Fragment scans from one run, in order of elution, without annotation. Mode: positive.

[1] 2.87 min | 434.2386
(102.093, 119),
(110.077, 972),
(120.085, 233),
(129.108, 807),
(166.070, 196),
(176.122, 448),
(178.139, 152),
(181.068, 109),
(198.032, 72),
(198.131, 87),
(202.112, 199),
(207.154, 186),
(217.138, 146),
(221.143, 188),
(223.160, 180),
(224.177, 125),
(226.125, 347),
(233.146, 124),
(234.128, 220),
(235.126, 262),
(244.134, 218),
(245.137, 75),
(251.154, 167),
(263.143, 999),
(264.143, 116),
(289.163, 192),
(318.176, 80),
(324.219, 78),
(337.156, 177),
(351.250, 114),
(355.164, 225),
(361.234, 78),
(364.174, 129),
(379.244, 107),
(382.191, 90),
(419.208, 70)

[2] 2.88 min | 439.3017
(98.066, 41),
(126.060, 46),
(129.108, 28),
(183.155, 107),
(195.118, 36),
(211.150, 123),
(212.147, 24),
(229.160, 999),
(230.163, 117),
(326.211, 550),
(327.216, 104)

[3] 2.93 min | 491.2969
(136.081, 218),
(137.084, 20),
(229.160, 999),
(230.162, 103),
(235.149, 149),
(236.150, 25),
(245.133, 130),
(246.135, 20)

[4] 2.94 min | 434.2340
(110.077, 870),
(120.086, 150),
(129.107, 660),
(130.111, 85),
(159.098, 63),
(166.070, 143),
(173.133, 73),
(176.123, 294),
(188.074, 63),
(195.118, 63),
(207.155, 181),
(209.090, 119),
(217.136, 93),
(221.141, 81),
(223.161, 187),
(226.123, 351),
(227.077, 75),
(229.156, 64),
(233.150, 90),
(234.132, 130),
(235.125, 127),
(244.138, 106),
(251.155, 266),
(263.142, 999),
(264.144, 140),
(279.151, 65),
(289.162, 176),
(293.162, 67),
(302.159, 189),
(311.170, 77),
(319.140, 97),
(337.157, 141),
(355.164, 185),
(364.180, 103),
(382.190, 70),
(422.243, 72)

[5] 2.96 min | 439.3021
(98.066, 38),
(116.077, 26),
(126.060, 28),
(183.154, 233),
(184.157, 26),
(195.117, 30),
(211.149, 251),
(212.151, 27),
(229.160, 999),
(230.162, 105),
(326.211, 592),
(327.215, 132)

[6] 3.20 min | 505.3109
(119.053, 23),
(136.080, 249),
(155.087, 58),
(183.154, 93),
(211.142, 25),
(217.136, 67),
(229.159, 999),
(230.162, 125),
(233.132, 35),
(244.168, 61),
(245.136, 31),
(249.164, 139),
(250.167, 24),
(252.137, 35),
(337.226, 52),
(365.218, 60)

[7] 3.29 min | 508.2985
(119.054, 63),
(120.087, 180),
(127.093, 122),
(129.106, 90),
(136.081, 509),
(137.080, 58),
(147.119, 127),
(155.087, 530),
(156.089, 80),
(183.154, 378),
(211.146, 55),
(217.138, 670),
(218.140, 66),
(226.159, 159),
(233.131, 294),
(234.137, 47),
(240.175, 225),
(244.169, 818),
(245.141, 142),
(252.138, 409),
(253.140, 61),
(261.127, 215),
(268.171, 53),
(302.161, 65),
(304.693, 107),
(305.197, 62),
(337.226, 999),
(338.227, 211),
(357.247, 47),
(365.220, 497),
(366.221, 135),
(390.177, 45),
(399.206, 80),
(434.280, 55),
(454.299, 63),
(484.293, 117)

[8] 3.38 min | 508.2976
(119.053, 57),
(120.086, 188),
(127.091, 77),
(129.107, 85),
(130.091, 46),
(136.081, 488),
(147.118, 99),
(155.087, 463),
(183.154, 377),
(211.145, 50),
(217.139, 685),
(218.140, 86),
(226.158, 147),
(233.132, 356),
(234.140, 51),
(240.173, 208),
(244.170, 943),
(245.139, 256),
(252.140, 377),
(253.141, 50),
(261.124, 198),
(262.128, 46),
(284.143, 63),
(285.198, 54),
(301.193, 47),
(302.160, 60),
(304.694, 95),
(337.226, 999),
(338.230, 230),
(365.221, 554),
(366.224, 63),
(399.202, 70),
(434.277, 46),
(454.296, 62),
(484.294, 90),
(485.288, 66)

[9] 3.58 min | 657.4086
(126.061, 23),
(169.139, 21),
(171.154, 104),
(195.117, 31),
(197.134, 46),
(199.149, 136),
(263.143, 627),
(264.148, 94),
(296.199, 21),
(298.213, 25),
(360.195, 999),
(361.198, 221)

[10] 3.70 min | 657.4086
(169.136, 32),
(171.154, 67),
(183.156, 35),
(197.129, 32),
(199.148, 145),
(217.134, 45),
(226.157, 92),
(227.112, 49),
(244.132, 39),
(263.143, 551),
(264.148, 81),
(296.197, 29),
(326.174, 29),
(360.195, 999),
(361.197, 274),
(389.223, 30),
(459.257, 32)

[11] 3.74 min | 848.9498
(244.134, 354),
(245.132, 47),
(263.147, 78),
(341.185, 999),
(342.186, 201),
(360.197, 67),
(446.216, 69),
(474.204, 126),
(530.784, 62),
(684.350, 101)

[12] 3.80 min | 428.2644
(120.085, 44),
(145.057, 45),
(169.137, 293),
(171.119, 235),
(181.105, 40),
(184.138, 84),
(185.134, 45),
(197.134, 488),
(198.135, 105),
(199.114, 486),
(200.118, 47),
(202.112, 131),
(209.102, 54),
(236.145, 58),
(252.174, 37),
(254.153, 36),
(263.143, 456),
(264.147, 123),
(268.209, 40),
(270.187, 36),
(280.170, 254),
(284.690, 70),
(285.188, 84),
(294.187, 45),
(296.201, 447),
(297.205, 66),
(298.181, 999),
(299.185, 186),
(300.187, 57),
(360.193, 86),
(367.268, 57),
(369.252, 166),
(379.240, 72),
(395.270, 96),
(397.246, 592),
(398.252, 109)

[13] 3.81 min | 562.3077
(120.086, 348),
(129.108, 197),
(136.084, 70),
(166.088, 129),
(169.137, 151),
(181.101, 158),
(195.114, 51),
(197.133, 53),
(209.099, 108),
(217.137, 209),
(226.160, 383),
(227.157, 52),
(233.132, 50),
(244.142, 52),
(245.135, 63),
(261.131, 59),
(263.143, 999),
(264.147, 204),
(274.160, 66),
(279.177, 82),
(292.168, 81),
(303.182, 97),
(320.167, 85),
(326.177, 162),
(352.711, 47),
(353.217, 44),
(355.214, 174),
(360.189, 72),
(371.214, 64),
(373.228, 85),
(389.221, 145),
(449.242, 47),
(489.244, 67),
(518.268, 57),
(536.289, 205),
(537.289, 78)

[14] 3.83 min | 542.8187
(169.138, 130),
(195.087, 51),
(197.133, 296),
(199.116, 76),
(211.144, 53),
(229.155, 51),
(230.120, 271),
(263.143, 999),
(264.147, 154),
(266.121, 83),
(296.199, 278),
(297.209, 52),
(298.181, 113),
(331.166, 111),
(351.208, 57),
(360.193, 518),
(361.197, 145),
(397.247, 96)

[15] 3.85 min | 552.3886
(183.155, 177),
(211.150, 452),
(212.153, 51),
(229.160, 999),
(230.163, 101),
(306.222, 49),
(324.232, 65),
(342.241, 32)

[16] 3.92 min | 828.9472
(115.092, 55),
(147.083, 38),
(181.101, 37),
(183.154, 30),
(195.118, 47),
(198.130, 64),
(209.097, 111),
(226.125, 233),
(227.121, 35),
(244.134, 483),
(245.135, 65),
(278.155, 31),
(296.167, 53),
(306.152, 35),
(323.176, 93),
(341.185, 999),
(342.190, 218),
(367.237, 39),
(377.223, 33),
(391.237, 27),
(395.231, 96),
(406.211, 79),
(408.260, 28),
(434.205, 239),
(435.209, 51),
(436.251, 51),
(488.253, 31),
(498.275, 33),
(526.270, 130),
(527.272, 34),
(531.257, 71),
(616.344, 40),
(644.339, 38),
(645.342, 50),
(673.338, 98),
(674.341, 49)

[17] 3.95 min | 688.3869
(116.078, 97),
(127.091, 89),
(155.086, 121),
(169.138, 884),
(170.140, 132),
(171.081, 59),
(183.156, 58),
(197.133, 230),
(213.092, 55),
(217.138, 82),
(226.154, 55),
(229.160, 57),
(241.088, 83),
(245.132, 100),
(254.160, 58),
(263.142, 109),
(302.154, 62),
(310.208, 101),
(311.210, 55),
(336.202, 74),
(338.138, 999),
(339.142, 219),
(340.145, 53),
(367.240, 82),
(385.223, 58),
(391.197, 58),
(393.225, 78),
(409.210, 682),
(410.229, 129),
(437.204, 510),
(438.206, 153),
(467.266, 63),
(550.292, 51),
(568.339, 53),
(573.322, 95),
(683.401, 53)

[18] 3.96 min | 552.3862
(181.105, 89),
(183.152, 316),
(209.093, 74),
(211.149, 645),
(212.151, 87),
(226.128, 148),
(229.160, 999),
(230.160, 115),
(244.133, 156),
(245.135, 60),
(306.223, 54),
(324.230, 77),
(341.186, 86),
(342.249, 51)

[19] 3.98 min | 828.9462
(115.091, 68),
(147.081, 47),
(181.102, 55),
(183.151, 41),
(195.117, 27),
(198.129, 43),
(209.097, 75),
(226.125, 244),
(244.134, 407),
(245.135, 77),
(263.145, 63),
(278.157, 38),
(296.166, 77),
(306.150, 29),
(323.177, 105),
(324.171, 44),
(341.185, 999),
(342.186, 184),
(351.204, 30),
(367.237, 45),
(377.221, 41),
(395.230, 98),
(406.209, 97),
(408.265, 31),
(434.205, 260),
(435.206, 51),
(436.255, 65),
(488.250, 35),
(526.270, 98),
(527.273, 37),
(531.258, 57),
(616.343, 29),
(644.334, 42),
(645.343, 58),
(673.337, 87),
(674.344, 47)

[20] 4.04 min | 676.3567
(104.060, 33),
(120.087, 108),
(129.109, 51),
(136.082, 36),
(166.091, 77),
(169.140, 86),
(181.102, 89),
(197.135, 54),
(201.113, 78),
(209.099, 69),
(217.138, 178),
(218.145, 36),
(226.160, 299),
(227.160, 37),
(229.109, 60),
(245.133, 123),
(261.127, 49),
(263.143, 999),
(264.149, 153),
(320.162, 30),
(326.175, 92),
(328.171, 28),
(358.162, 38),
(360.192, 28),
(371.214, 67),
(373.224, 43),
(376.172, 153),
(377.173, 34),
(389.221, 141),
(390.223, 33),
(417.220, 43),
(431.221, 27),
(466.762, 32),
(536.288, 56),
(588.303, 60),
(633.340, 36)

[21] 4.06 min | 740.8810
(120.090, 45),
(129.107, 98),
(166.093, 64),
(167.088, 62),
(181.105, 42),
(185.095, 94),
(197.135, 38),
(209.099, 58),
(217.138, 310),
(218.140, 45),
(226.159, 288),
(227.153, 38),
(233.102, 232),
(244.128, 30),
(245.132, 162),
(246.136, 31),
(261.099, 70),
(263.144, 999),
(264.147, 125),
(326.175, 97),
(340.143, 39),
(358.156, 30),
(360.191, 34),
(371.219, 39),
(374.183, 34),
(389.222, 60),
(390.223, 41),
(392.188, 48),
(470.274, 34),
(489.240, 35),
(512.282, 45),
(557.333, 31),
(588.304, 51),
(633.343, 34),
(714.384, 78)

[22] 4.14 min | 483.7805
(120.087, 47),
(140.077, 132),
(169.139, 534),
(170.142, 87),
(184.142, 122),
(185.096, 44),
(195.108, 61),
(197.136, 702),
(198.138, 90),
(217.141, 42),
(263.144, 999),
(264.146, 182),
(266.118, 48),
(268.206, 79),
(282.144, 62),
(292.134, 155),
(293.140, 48),
(294.185, 133),
(296.202, 990),
(297.203, 168),
(310.145, 285),
(337.190, 89),
(360.194, 555),
(361.197, 127),
(363.201, 48),
(365.254, 58),
(367.274, 139),
(381.216, 360),
(382.218, 69),
(393.251, 178),
(394.256, 80),
(395.268, 437),
(396.266, 80),
(409.211, 275),
(410.216, 61),
(480.282, 42)

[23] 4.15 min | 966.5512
(169.139, 32),
(197.133, 24),
(263.143, 238),
(264.146, 25),
(310.144, 43),
(360.195, 999),
(361.198, 194),
(362.199, 31),
(381.217, 77),
(409.211, 190),
(410.213, 41),
(459.260, 27),
(480.281, 52),
(508.275, 212),
(509.280, 54),
(607.345, 27)

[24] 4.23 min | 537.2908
(115.095, 73),
(120.088, 194),
(129.107, 522),
(130.106, 66),
(136.081, 243),
(169.139, 294),
(197.135, 164),
(209.099, 58),
(213.126, 88),
(215.125, 73),
(217.138, 303),
(226.160, 546),
(240.140, 184),
(241.131, 59),
(245.132, 203),
(258.149, 101),
(261.105, 72),
(263.142, 999),
(264.147, 121),
(274.156, 85),
(306.221, 157),
(313.190, 96),
(320.165, 105),
(326.172, 173),
(337.185, 84),
(355.200, 114),
(360.193, 77),
(361.214, 64),
(371.197, 110),
(372.176, 71),
(376.176, 115),
(389.207, 141),
(417.222, 60),
(473.226, 60),
(502.258, 62),
(511.259, 64)

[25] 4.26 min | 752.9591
(183.155, 29),
(195.118, 24),
(197.134, 20),
(211.150, 52),
(263.144, 584),
(264.147, 105),
(308.201, 49),
(360.195, 999),
(361.199, 232),
(362.200, 27),
(391.234, 22),
(409.244, 39),
(459.259, 20),
(537.304, 34),
(638.352, 41),
(751.436, 37)

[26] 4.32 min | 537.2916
(115.093, 62),
(120.085, 180),
(129.107, 379),
(136.081, 156),
(166.091, 61),
(169.139, 151),
(181.111, 63),
(188.109, 71),
(195.113, 95),
(197.133, 173),
(209.099, 89),
(213.129, 60),
(215.125, 55),
(217.139, 283),
(226.160, 514),
(227.162, 90),
(240.139, 223),
(241.127, 93),
(245.132, 247),
(258.150, 126),
(261.116, 89),
(263.143, 999),
(264.146, 203),
(280.206, 53),
(326.174, 185),
(355.200, 60),
(358.153, 55),
(360.194, 67),
(361.216, 56),
(371.190, 111),
(372.170, 109),
(373.211, 58),
(376.171, 64),
(389.201, 152),
(390.199, 51),
(502.268, 70)

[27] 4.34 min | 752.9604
(126.063, 27),
(183.155, 23),
(195.118, 27),
(197.135, 38),
(211.149, 61),
(263.143, 617),
(264.147, 99),
(296.198, 21),
(308.202, 55),
(360.195, 999),
(361.197, 255),
(362.199, 27),
(409.245, 38),
(537.304, 31),
(638.350, 35),
(650.381, 22),
(751.435, 23)

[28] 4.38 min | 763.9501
(183.154, 132),
(195.116, 35),
(211.150, 157),
(263.142, 378),
(264.148, 47),
(308.202, 82),
(309.199, 27),
(360.194, 999),
(361.199, 230),
(362.200, 50),
(382.173, 100),
(409.244, 33),
(478.264, 34),
(707.395, 148),
(707.899, 123),
(708.397, 39)

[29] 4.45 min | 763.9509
(183.153, 159),
(211.151, 122),
(226.125, 64),
(263.144, 410),
(264.146, 60),
(308.203, 70),
(360.194, 999),
(361.198, 242),
(382.180, 76),
(409.244, 54),
(707.399, 148),
(707.899, 136),
(708.404, 56)

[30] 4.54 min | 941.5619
(136.081, 419),
(169.137, 222),
(181.101, 265),
(183.155, 102),
(197.132, 152),
(211.151, 205),
(231.175, 191),
(258.109, 112),
(264.139, 94),
(265.128, 69),
(275.104, 192),
(292.133, 999),
(293.133, 156),
(310.220, 138),
(324.235, 162),
(325.233, 72),
(326.177, 79),
(367.246, 79),
(404.146, 100),
(405.150, 54),
(421.172, 733),
(422.172, 240),
(437.205, 66),
(441.309, 402),
(442.313, 121),
(518.228, 60),
(559.329, 55),
(589.308, 55),
(615.867, 105),
(616.378, 91),
(617.302, 144),
(672.926, 56),
(730.374, 121),
(730.954, 64)

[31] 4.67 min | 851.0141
(169.138, 470),
(170.142, 54),
(183.154, 205),
(197.134, 127),
(211.149, 316),
(212.151, 48),
(231.175, 531),
(232.178, 54),
(310.214, 86),
(324.232, 142),
(338.139, 523),
(339.142, 100),
(367.236, 63),
(409.210, 611),
(410.216, 127),
(437.204, 999),
(438.206, 227),
(441.308, 316),
(442.310, 78),
(461.270, 106),
(461.771, 59),
(496.806, 54),
(510.806, 94),
(517.811, 80),
(522.291, 49),
(550.287, 267),
(551.289, 87),
(559.331, 64),
(607.308, 107),
(615.874, 84),
(616.373, 61),
(616.849, 79),
(617.348, 55),
(630.840, 67),
(683.398, 72),
(711.394, 78)

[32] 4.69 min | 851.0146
(169.140, 384),
(183.154, 172),
(197.132, 99),
(211.149, 303),
(231.175, 459),
(232.179, 57),
(310.214, 74),
(324.230, 149),
(338.139, 572),
(339.142, 108),
(367.238, 50),
(409.211, 559),
(410.219, 135),
(437.204, 999),
(438.207, 219),
(439.212, 41),
(441.308, 304),
(442.310, 82),
(461.272, 89),
(461.773, 50),
(496.809, 50),
(510.804, 66),
(517.813, 107),
(518.311, 43),
(522.291, 59),
(550.291, 240),
(551.293, 53),
(559.327, 51),
(607.309, 87),
(608.308, 43),
(615.872, 69),
(616.379, 43),
(616.854, 56),
(631.345, 46),
(683.401, 42),
(711.392, 68)

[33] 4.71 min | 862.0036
(169.139, 604),
(170.141, 162),
(183.154, 300),
(197.136, 116),
(211.147, 332),
(231.177, 511),
(232.174, 99),
(310.141, 112),
(324.227, 266),
(338.137, 651),
(339.147, 151),
(409.209, 636),
(410.218, 142),
(437.206, 999),
(438.206, 208),
(441.308, 309),
(500.290, 226),
(550.294, 247),
(595.328, 139),
(607.304, 115),
(615.880, 93),
(616.365, 93),
(650.321, 121),
(652.367, 96),
(732.900, 100),
(741.942, 214),
(742.433, 127),
(755.384, 103),
(812.462, 93),
(812.953, 210)

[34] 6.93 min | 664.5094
(195.086, 91),
(223.079, 349),
(224.078, 32),
(233.064, 37),
(251.075, 999),
(252.081, 99),
(269.092, 37),
(279.104, 641),
(280.110, 85),
(523.470, 154),
(524.482, 51)

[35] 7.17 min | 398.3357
(98.063, 59),
(138.132, 115),
(156.074, 47),
(166.128, 68),
(184.138, 377),
(185.141, 44),
(212.132, 53),
(352.324, 999),
(353.326, 185)

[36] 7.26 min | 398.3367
(98.063, 32),
(128.075, 28),
(138.133, 135),
(156.070, 23),
(166.129, 36),
(184.138, 255),
(212.132, 44),
(230.144, 31),
(284.264, 25),
(352.325, 999),
(353.327, 201),
(354.333, 22)

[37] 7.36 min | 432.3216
(120.087, 28),
(133.068, 23),
(172.116, 189),
(173.118, 29),
(200.111, 135),
(201.111, 26),
(218.122, 436),
(219.126, 34),
(246.117, 68),
(264.124, 24),
(386.307, 999),
(387.310, 237),
(388.316, 48)

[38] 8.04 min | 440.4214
(102.095, 80),
(283.266, 675),
(284.271, 99),
(300.296, 125),
(301.292, 40),
(340.323, 999),
(341.325, 228)

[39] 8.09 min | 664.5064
(225.226, 90),
(268.266, 95),
(299.259, 119),
(523.471, 999),
(524.473, 349),
(525.484, 65)

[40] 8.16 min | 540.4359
(123.121, 45),
(281.217, 32),
(283.267, 402),
(284.274, 46),
(300.293, 42),
(340.323, 999),
(341.325, 248),
(366.335, 68)

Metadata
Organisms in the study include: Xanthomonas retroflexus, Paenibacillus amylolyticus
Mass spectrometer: microTOF LC
Time: 24 h
Medium: 50% tryptic soy agar
Extract: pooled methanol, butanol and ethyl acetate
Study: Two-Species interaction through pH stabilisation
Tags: Metabolomics, Bacteria
